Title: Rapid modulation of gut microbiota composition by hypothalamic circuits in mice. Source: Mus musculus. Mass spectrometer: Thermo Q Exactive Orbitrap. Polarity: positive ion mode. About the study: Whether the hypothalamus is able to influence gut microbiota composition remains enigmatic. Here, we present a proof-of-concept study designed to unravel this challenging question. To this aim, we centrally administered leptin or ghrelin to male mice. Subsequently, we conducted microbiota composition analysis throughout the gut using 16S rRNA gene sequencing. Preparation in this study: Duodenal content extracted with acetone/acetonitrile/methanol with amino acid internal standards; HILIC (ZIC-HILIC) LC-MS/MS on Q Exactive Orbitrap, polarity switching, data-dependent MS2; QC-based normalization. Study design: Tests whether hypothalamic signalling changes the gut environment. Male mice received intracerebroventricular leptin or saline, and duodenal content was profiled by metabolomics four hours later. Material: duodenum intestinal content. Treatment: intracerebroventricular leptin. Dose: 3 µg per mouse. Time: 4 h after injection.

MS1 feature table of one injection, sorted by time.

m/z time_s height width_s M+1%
218.1135 780 1.3e6 13 -
242.1150 780 1.1e6 13 -
207.0975 780 9.0e5 19 -
350.7335 780 6.4e5 13 -
266.1595 780 2.7e5 19 -
114.0983 780 1.7e5 45 -
191.0662 780 1.1e5 29 -
166.0804 780 1.0e5 19 -
292.1136 780 6.7e4 13 -
634.5398 780 6.0e4 58 -
222.1487 780 4.9e4 65 -
335.1557 780 4.3e4 16 -
182.0303 780 4.2e4 36 -
380.3266 780 4.1e4 55 -
213.1232 780 3.7e4 32 -
216.1958 780 3.1e4 19 -
74.0601 783 1.0e6 26 -
115.0632 783 7.7e5 260 -
358.2082 783 5.2e5 13 -
114.0624 783 4.8e5 81 -
358.1718 783 2.3e5 13 -
169.0971 783 2.3e5 32 -
373.2806 783 2.3e5 32 -
252.1439 783 1.7e5 23 -
262.9066 783 8.0e4 26 -
152.0818 783 7.7e4 119 -
234.9565 783 7.7e4 29 -
223.9882 783 4.9e4 45 -
137.0652 783 4.9e4 106 -
166.1226 783 4.4e4 84 -
199.1805 783 4.1e4 42 -
103.9553 783 4.0e4 29 -
183.0845 783 3.9e4 55 -
158.0811 783 3.8e4 45 -
242.1496 783 3.8e4 87 -
185.0921 783 3.3e4 32 -
127.0503 783 3.3e4 29 -
219.1340 783 3.2e4 42 -
74.0965 786 1.6e6 52 -
123.0553 786 1.1e6 158 -
79.9898 786 8.5e5 29 -
227.1250 786 6.2e5 55 8
258.1099 786 5.7e5 16 -
67.0418 786 5.1e5 113 -
235.0923 786 4.0e5 13 -
142.9481 786 3.4e5 32 -
439.2662 786 2.3e5 16 -
372.3105 786 1.6e5 148 32
152.0705 786 1.3e5 61 -
83.0407 786 1.2e5 19 -
415.1930 786 1.2e5 19 -
110.0599 786 1.0e5 80 -
306.2789 786 9.0e4 42 -
183.9747 786 7.2e4 26 -
414.1978 786 7.0e4 19 -
165.1022 786 6.5e4 382 -
164.9300 786 5.7e4 26 -
180.9897 786 5.3e4 81 -
86.0236 786 5.2e4 84 -
348.3103 786 5.0e4 90 -
158.0964 786 4.6e4 97 -
209.9460 786 4.3e4 23 -
388.3051 786 3.9e4 61 -
787.6025 786 3.6e4 29 -
172.1081 786 3.5e4 45 -
169.1335 786 3.3e4 19 -
183.1129 786 2.9e4 29 -
204.0979 790 5.2e5 13 -
612.2733 790 2.4e5 13 -
319.1246 790 2.0e5 19 -
430.3027 790 1.1e5 10 -
131.1624 790 7.7e4 119 -
114.0740 790 6.7e4 39 -
341.1065 790 5.9e4 13 -
186.0874 790 5.8e4 29 -
145.9855 790 5.5e4 81 -
158.9219 790 5.5e4 29 -
181.1335 790 5.3e4 65 -
99.0553 790 5.1e4 100 -
226.0120 790 4.2e4 81 -
189.1022 790 4.1e4 42 -
174.1276 790 3.8e4 29 -
167.0818 790 3.7e4 32 -
199.0013 790 3.6e4 26 -
174.1237 790 3.4e4 65 -
152.0220 790 3.3e4 23 -
210.1123 790 3.1e4 16 -
210.9353 790 3.1e4 19 -
248.1239 793 5.6e5 13 -
368.2291 793 9.9e4 23 -
374.2838 793 4.6e4 23 -
107.9669 796 1.1e5 19 -
375.2233 796 7.7e4 13 -
157.0607 796 6.0e4 29 -
400.2949 796 3.4e4 29 -
238.0991 799 4.9e4 87 -
602.3369 799 4.0e4 16 -
79.9897 802 8.6e5 45 -
484.3238 802 8.2e4 26 -
131.0815 806 7.3e5 19 -
